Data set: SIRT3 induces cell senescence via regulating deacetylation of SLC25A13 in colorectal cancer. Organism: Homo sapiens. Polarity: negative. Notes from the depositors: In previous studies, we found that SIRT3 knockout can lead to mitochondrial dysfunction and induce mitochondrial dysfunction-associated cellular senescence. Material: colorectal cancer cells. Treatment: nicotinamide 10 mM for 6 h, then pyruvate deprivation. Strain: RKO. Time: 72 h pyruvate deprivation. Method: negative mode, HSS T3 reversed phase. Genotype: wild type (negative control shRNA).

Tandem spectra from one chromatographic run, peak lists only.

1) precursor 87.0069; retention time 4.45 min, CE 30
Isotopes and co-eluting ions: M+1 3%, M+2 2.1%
MINOR (≤ 15 %): 59.012, 73.012, 80.491. INTERMEDIATE (15–50 %): 68.269. DOMINANT (> 50 %): 87.007.

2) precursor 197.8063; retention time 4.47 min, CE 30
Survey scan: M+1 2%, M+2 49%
MINOR (≤ 15 %): 103.918, 141.910, 123.900. INTERMEDIATE (15–50 %): 160.840. DOMINANT (> 50 %): 197.806, 162.837.

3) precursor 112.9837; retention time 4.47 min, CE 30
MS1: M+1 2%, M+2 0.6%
MINOR (≤ 15 %): 112.984, 84.989, 71.012, 57.033. INTERMEDIATE (15–50 %): 69.033, 85.028. DOMINANT (> 50 %): 68.994.

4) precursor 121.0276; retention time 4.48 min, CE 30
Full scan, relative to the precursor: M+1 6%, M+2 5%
MINOR (≤ 15 %): 61.987, 108.020, 66.033. INTERMEDIATE (15–50 %): 94.028. DOMINANT (> 50 %): 121.028.

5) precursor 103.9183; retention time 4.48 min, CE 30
MINOR (≤ 15 %): 59.012, 87.924, 72.007, 71.032, 74.023. INTERMEDIATE (15–50 %): 72.991, 75.007. DOMINANT (> 50 %): 103.918.

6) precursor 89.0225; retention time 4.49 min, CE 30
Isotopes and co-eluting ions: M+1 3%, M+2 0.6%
MINOR (≤ 15 %): 87.007, 71.012. INTERMEDIATE (15–50 %): 60.991. DOMINANT (> 50 %): 89.023.

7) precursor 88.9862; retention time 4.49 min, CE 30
MINOR (≤ 15 %): 71.012, 87.007, 59.012. DOMINANT (> 50 %): 60.991, 88.986.

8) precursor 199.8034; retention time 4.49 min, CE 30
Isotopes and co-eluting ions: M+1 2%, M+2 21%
MINOR (≤ 15 %): 110.968, 103.918, 88.986, 139.111, 143.907, 165.835. DOMINANT (> 50 %): 199.803, 162.837, 164.834.

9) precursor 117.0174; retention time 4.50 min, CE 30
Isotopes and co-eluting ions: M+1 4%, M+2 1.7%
MINOR (≤ 15 %): 74.023, 99.007, 72.007, 59.012, 74.031, 71.048, 100.924. INTERMEDIATE (15–50 %): 117.017, 99.924. DOMINANT (> 50 %): 73.028.

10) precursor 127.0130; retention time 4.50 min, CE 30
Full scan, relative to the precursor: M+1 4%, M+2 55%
MINOR (≤ 15 %): 83.048, 86.919. INTERMEDIATE (15–50 %): 82.028. DOMINANT (> 50 %): 127.013.

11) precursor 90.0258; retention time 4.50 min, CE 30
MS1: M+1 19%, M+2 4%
MINOR (≤ 15 %): 60.991, 61.995, 62.996, 88.010, 58.935. DOMINANT (> 50 %): 90.026.

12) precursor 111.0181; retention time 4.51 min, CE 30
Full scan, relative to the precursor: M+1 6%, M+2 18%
MINOR (≤ 15 %): 68.012, 83.048, 83.012, 67.028, 67.017, 104.090. DOMINANT (> 50 %): 111.018.

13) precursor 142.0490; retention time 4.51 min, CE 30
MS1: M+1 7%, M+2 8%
MINOR (≤ 15 %): 99.043, 125.059. DOMINANT (> 50 %): 142.049.

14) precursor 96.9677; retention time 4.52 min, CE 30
INTERMEDIATE (15–50 %): 96.968. DOMINANT (> 50 %): 78.957.

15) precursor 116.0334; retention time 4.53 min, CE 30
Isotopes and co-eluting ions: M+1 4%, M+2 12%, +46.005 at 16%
MINOR (≤ 15 %): 116.033, 99.007, 59.012, 74.023, 72.043, 98.023, 88.039, 71.048. INTERMEDIATE (15–50 %): 99.924. DOMINANT (> 50 %): 73.028.

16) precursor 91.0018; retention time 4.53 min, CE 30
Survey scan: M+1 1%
INTERMEDIATE (15–50 %): 69.018, 65.013, 60.991. DOMINANT (> 50 %): 69.022, 62.995.

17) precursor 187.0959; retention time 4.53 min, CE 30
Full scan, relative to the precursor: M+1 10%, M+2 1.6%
MINOR (≤ 15 %): 99.924, 61.987, 144.101, 115.919, 126.099, 59.012, 159.892, 78.957, 116.927, 143.106, 143.882, 169.086. INTERMEDIATE (15–50 %): 159.877, 125.871, 157.861. DOMINANT (> 50 %): 125.095, 187.096, 141.866.

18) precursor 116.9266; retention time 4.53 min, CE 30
MINOR (≤ 15 %): 99.924, 74.023, 99.007, 72.007, 59.012, 100.924, 71.048, 74.031. DOMINANT (> 50 %): 116.927, 73.028.

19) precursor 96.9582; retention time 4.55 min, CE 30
INTERMEDIATE (15–50 %): 96.958. DOMINANT (> 50 %): 78.957.

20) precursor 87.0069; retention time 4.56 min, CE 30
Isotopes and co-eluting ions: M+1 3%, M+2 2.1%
MINOR (≤ 15 %): 68.266, 59.012, 63.205, 72.991, 51.208. INTERMEDIATE (15–50 %): 68.270. DOMINANT (> 50 %): 87.007.

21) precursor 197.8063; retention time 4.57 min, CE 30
MINOR (≤ 15 %): 103.918, 141.911, 122.892. INTERMEDIATE (15–50 %): 160.840. DOMINANT (> 50 %): 197.806, 162.837.

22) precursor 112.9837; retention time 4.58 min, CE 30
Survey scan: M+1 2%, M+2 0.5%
MINOR (≤ 15 %): 112.984, 71.012, 57.033. INTERMEDIATE (15–50 %): 69.033, 85.028. DOMINANT (> 50 %): 68.994.

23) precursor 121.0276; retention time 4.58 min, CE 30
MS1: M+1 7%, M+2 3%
MINOR (≤ 15 %): 61.987, 66.033, 108.020. INTERMEDIATE (15–50 %): 94.028. DOMINANT (> 50 %): 121.028.

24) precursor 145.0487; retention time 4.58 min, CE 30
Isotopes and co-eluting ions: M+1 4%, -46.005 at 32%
MINOR (≤ 15 %): 59.012, 118.027, 71.030, 114.957, 101.950, 115.919. INTERMEDIATE (15–50 %): 102.054, 102.033, 99.080. DOMINANT (> 50 %): 101.059, 83.048, 145.049.

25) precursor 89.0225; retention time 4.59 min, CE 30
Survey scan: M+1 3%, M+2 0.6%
MINOR (≤ 15 %): 71.012, 85.952. INTERMEDIATE (15–50 %): 60.991. DOMINANT (> 50 %): 89.023.

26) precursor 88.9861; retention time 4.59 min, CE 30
MINOR (≤ 15 %): 87.007, 71.012, 69.992, 65.941. DOMINANT (> 50 %): 60.991, 88.986.

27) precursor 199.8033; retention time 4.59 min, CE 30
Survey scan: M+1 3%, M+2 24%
MINOR (≤ 15 %): 110.968, 103.918, 88.986, 143.907. DOMINANT (> 50 %): 199.803, 162.837, 164.834.

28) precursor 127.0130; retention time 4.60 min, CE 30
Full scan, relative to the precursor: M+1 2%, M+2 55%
INTERMEDIATE (15–50 %): 82.028, 84.043. DOMINANT (> 50 %): 127.013.

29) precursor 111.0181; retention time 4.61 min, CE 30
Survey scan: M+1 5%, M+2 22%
MINOR (≤ 15 %): 68.012, 67.028, 67.017, 84.043, 83.012, 83.048. DOMINANT (> 50 %): 111.018.

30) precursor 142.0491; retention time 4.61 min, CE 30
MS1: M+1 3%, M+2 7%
MINOR (≤ 15 %): 75.007, 92.079, 123.900, 58.028. INTERMEDIATE (15–50 %): 99.043. DOMINANT (> 50 %): 142.049.

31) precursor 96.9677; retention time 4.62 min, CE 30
INTERMEDIATE (15–50 %): 96.968. DOMINANT (> 50 %): 78.957.

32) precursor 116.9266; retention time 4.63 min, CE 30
MINOR (≤ 15 %): 74.023, 99.007, 72.007, 59.012, 71.048, 74.031. INTERMEDIATE (15–50 %): 99.924. DOMINANT (> 50 %): 116.927, 73.028.

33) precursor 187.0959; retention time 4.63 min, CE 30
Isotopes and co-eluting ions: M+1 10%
MINOR (≤ 15 %): 99.924, 61.987, 144.102, 115.919, 126.099, 116.926, 59.012, 97.064, 78.957, 169.085, 87.923, 142.896. INTERMEDIATE (15–50 %): 159.877, 125.871, 157.861. DOMINANT (> 50 %): 125.095, 187.096, 141.866.

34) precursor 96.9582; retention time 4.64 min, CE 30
INTERMEDIATE (15–50 %): 96.958. DOMINANT (> 50 %): 78.957.

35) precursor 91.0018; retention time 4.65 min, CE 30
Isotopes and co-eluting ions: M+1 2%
INTERMEDIATE (15–50 %): 77.034, 85.067. DOMINANT (> 50 %): 62.996, 65.013.

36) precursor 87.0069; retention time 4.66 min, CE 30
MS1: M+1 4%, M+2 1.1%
MINOR (≤ 15 %): 68.863, 59.012, 68.859, 72.098, 64.499, 65.104. DOMINANT (> 50 %): 87.007.

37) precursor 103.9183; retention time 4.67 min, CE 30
MINOR (≤ 15 %): 59.012, 72.007, 74.023, 87.924, 84.949. INTERMEDIATE (15–50 %): 75.007, 72.991. DOMINANT (> 50 %): 103.918.

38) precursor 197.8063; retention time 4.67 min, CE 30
MINOR (≤ 15 %): 103.918, 141.911, 122.892. INTERMEDIATE (15–50 %): 160.840. DOMINANT (> 50 %): 197.806, 162.837.

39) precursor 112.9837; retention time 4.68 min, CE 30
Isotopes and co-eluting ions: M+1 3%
MINOR (≤ 15 %): 85.028, 112.984, 71.012, 84.989, 86.023. INTERMEDIATE (15–50 %): 69.033. DOMINANT (> 50 %): 68.994.

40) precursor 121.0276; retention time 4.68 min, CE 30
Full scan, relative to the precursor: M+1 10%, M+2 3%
MINOR (≤ 15 %): 61.987, 66.033, 93.033, 108.020. INTERMEDIATE (15–50 %): 94.028. DOMINANT (> 50 %): 121.028.

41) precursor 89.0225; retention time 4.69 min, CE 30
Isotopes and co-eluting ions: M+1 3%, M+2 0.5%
MINOR (≤ 15 %): 71.012, 87.007, 59.012. INTERMEDIATE (15–50 %): 60.991. DOMINANT (> 50 %): 89.023.

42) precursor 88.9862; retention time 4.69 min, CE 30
MINOR (≤ 15 %): 71.012, 59.012, 57.957. DOMINANT (> 50 %): 60.991, 88.986.

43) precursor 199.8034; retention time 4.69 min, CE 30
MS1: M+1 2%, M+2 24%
MINOR (≤ 15 %): 110.968, 103.918, 88.986, 143.908. DOMINANT (> 50 %): 199.803, 162.837, 164.834.

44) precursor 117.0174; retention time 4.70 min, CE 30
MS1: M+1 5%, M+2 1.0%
MINOR (≤ 15 %): 74.023, 99.007, 72.007, 59.012, 74.031, 71.048. INTERMEDIATE (15–50 %): 117.017, 99.924. DOMINANT (> 50 %): 73.028.

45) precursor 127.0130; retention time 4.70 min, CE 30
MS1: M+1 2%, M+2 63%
MINOR (≤ 15 %): 84.044, 100.038, 85.057, 83.049, 99.006, 64.993, 50.072, 58.062. INTERMEDIATE (15–50 %): 82.028. DOMINANT (> 50 %): 127.013.

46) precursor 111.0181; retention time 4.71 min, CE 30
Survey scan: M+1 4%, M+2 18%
MINOR (≤ 15 %): 67.017, 70.028, 68.012, 67.028, 83.012. DOMINANT (> 50 %): 111.018.

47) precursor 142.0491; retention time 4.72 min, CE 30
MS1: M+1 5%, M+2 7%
MINOR (≤ 15 %): 99.043, 114.054, 63.015, 57.974. DOMINANT (> 50 %): 142.049.

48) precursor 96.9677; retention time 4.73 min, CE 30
INTERMEDIATE (15–50 %): 96.968. DOMINANT (> 50 %): 78.957.

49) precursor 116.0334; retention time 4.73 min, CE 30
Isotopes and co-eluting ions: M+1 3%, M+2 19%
MINOR (≤ 15 %): 116.033, 99.007, 74.023, 59.012, 98.023, 88.039, 72.044, 71.048. INTERMEDIATE (15–50 %): 99.924. DOMINANT (> 50 %): 73.028.

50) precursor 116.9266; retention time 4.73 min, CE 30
MINOR (≤ 15 %): 99.924, 74.023, 99.007, 72.007, 59.012, 74.031, 71.048, 100.924. DOMINANT (> 50 %): 116.927, 73.028.

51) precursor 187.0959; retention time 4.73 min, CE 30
MINOR (≤ 15 %): 99.924, 61.987, 144.101, 115.919, 97.064, 126.099, 59.012, 116.926, 143.882, 169.085, 122.892, 78.957. INTERMEDIATE (15–50 %): 159.877, 125.871, 157.861. DOMINANT (> 50 %): 125.095, 187.096, 141.866.

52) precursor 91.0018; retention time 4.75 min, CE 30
DOMINANT (> 50 %): 62.996, 65.013, 52.007, 73.985.

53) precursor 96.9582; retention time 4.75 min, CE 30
INTERMEDIATE (15–50 %): 96.958. DOMINANT (> 50 %): 78.957.

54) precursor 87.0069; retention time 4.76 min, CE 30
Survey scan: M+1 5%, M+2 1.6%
MINOR (≤ 15 %): 68.862, 59.012, 51.855, 78.317, 81.644, 65.372, 73.276, 52.327, 75.939. DOMINANT (> 50 %): 87.007.

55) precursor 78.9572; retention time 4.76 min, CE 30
MINOR (≤ 15 %): 63.961. DOMINANT (> 50 %): 78.957.

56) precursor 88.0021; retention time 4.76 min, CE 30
MINOR (≤ 15 %): 71.012, 59.012, 50.949. DOMINANT (> 50 %): 60.991.

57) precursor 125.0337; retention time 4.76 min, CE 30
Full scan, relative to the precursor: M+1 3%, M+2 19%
MINOR (≤ 15 %): 97.027, 96.958, 81.044, 81.033, 96.965. DOMINANT (> 50 %): 125.034.

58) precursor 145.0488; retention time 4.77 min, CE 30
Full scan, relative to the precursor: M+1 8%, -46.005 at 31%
MINOR (≤ 15 %): 102.054, 128.034, 81.033. INTERMEDIATE (15–50 %): 102.033, 99.079. DOMINANT (> 50 %): 101.059, 83.048, 145.048.

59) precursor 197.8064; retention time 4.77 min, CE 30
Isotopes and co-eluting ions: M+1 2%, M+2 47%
MINOR (≤ 15 %): 103.918, 141.911, 122.892, 163.838. INTERMEDIATE (15–50 %): 160.840. DOMINANT (> 50 %): 197.806, 162.837.

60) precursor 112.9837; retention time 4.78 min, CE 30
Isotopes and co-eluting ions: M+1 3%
MINOR (≤ 15 %): 112.984, 71.012, 84.989. INTERMEDIATE (15–50 %): 85.028, 69.033. DOMINANT (> 50 %): 68.994.

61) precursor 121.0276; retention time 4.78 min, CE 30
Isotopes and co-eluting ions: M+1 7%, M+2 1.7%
MINOR (≤ 15 %): 61.987, 108.020, 93.033, 66.033. INTERMEDIATE (15–50 %): 94.028. DOMINANT (> 50 %): 121.028.

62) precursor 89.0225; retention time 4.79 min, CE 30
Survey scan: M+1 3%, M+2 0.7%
MINOR (≤ 15 %): 87.007, 59.012, 71.012. INTERMEDIATE (15–50 %): 60.991. DOMINANT (> 50 %): 89.023.

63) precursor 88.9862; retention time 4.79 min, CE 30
MINOR (≤ 15 %): 71.012, 87.007. DOMINANT (> 50 %): 60.991, 88.986.

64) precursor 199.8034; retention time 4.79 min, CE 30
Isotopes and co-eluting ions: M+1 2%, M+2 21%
MINOR (≤ 15 %): 110.968, 103.918, 88.986, 143.908. DOMINANT (> 50 %): 199.803, 162.837, 164.834.

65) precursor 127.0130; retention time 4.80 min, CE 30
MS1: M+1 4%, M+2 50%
MINOR (≤ 15 %): 84.044, 83.048, 83.012. INTERMEDIATE (15–50 %): 82.028. DOMINANT (> 50 %): 127.013.

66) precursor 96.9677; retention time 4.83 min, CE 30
INTERMEDIATE (15–50 %): 96.968. DOMINANT (> 50 %): 78.957.

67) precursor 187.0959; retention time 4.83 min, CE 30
MINOR (≤ 15 %): 157.861, 61.987, 99.924, 144.101, 126.099, 97.064, 115.919, 59.012, 159.892, 116.926, 143.882, 143.897, 169.085. INTERMEDIATE (15–50 %): 159.877, 125.871. DOMINANT (> 50 %): 125.095, 187.096, 141.866.

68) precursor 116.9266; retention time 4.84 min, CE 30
MINOR (≤ 15 %): 99.924, 74.023, 99.007, 72.007, 59.012, 71.048, 74.031. DOMINANT (> 50 %): 116.927, 73.028.

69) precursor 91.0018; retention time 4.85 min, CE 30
DOMINANT (> 50 %): 65.013, 62.996, 60.991.

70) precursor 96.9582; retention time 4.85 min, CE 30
INTERMEDIATE (15–50 %): 96.958. DOMINANT (> 50 %): 78.957.

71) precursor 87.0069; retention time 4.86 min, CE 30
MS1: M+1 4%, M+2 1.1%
MINOR (≤ 15 %): 68.862, 59.012, 54.491, 73.549, 50.570, 73.263, 74.533, 62.019, 77.175. DOMINANT (> 50 %): 87.007.

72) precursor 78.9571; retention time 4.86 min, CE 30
MINOR (≤ 15 %): 63.961, 69.453. DOMINANT (> 50 %): 78.957.

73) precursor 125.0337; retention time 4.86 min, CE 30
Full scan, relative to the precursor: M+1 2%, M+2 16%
MINOR (≤ 15 %): 69.936, 55.028, 96.958, 97.028, 81.032, 53.993, 83.012, 73.900. DOMINANT (> 50 %): 125.034.

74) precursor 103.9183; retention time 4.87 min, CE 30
MINOR (≤ 15 %): 59.012, 72.007, 74.023, 92.090. INTERMEDIATE (15–50 %): 75.007, 72.991. DOMINANT (> 50 %): 103.918.
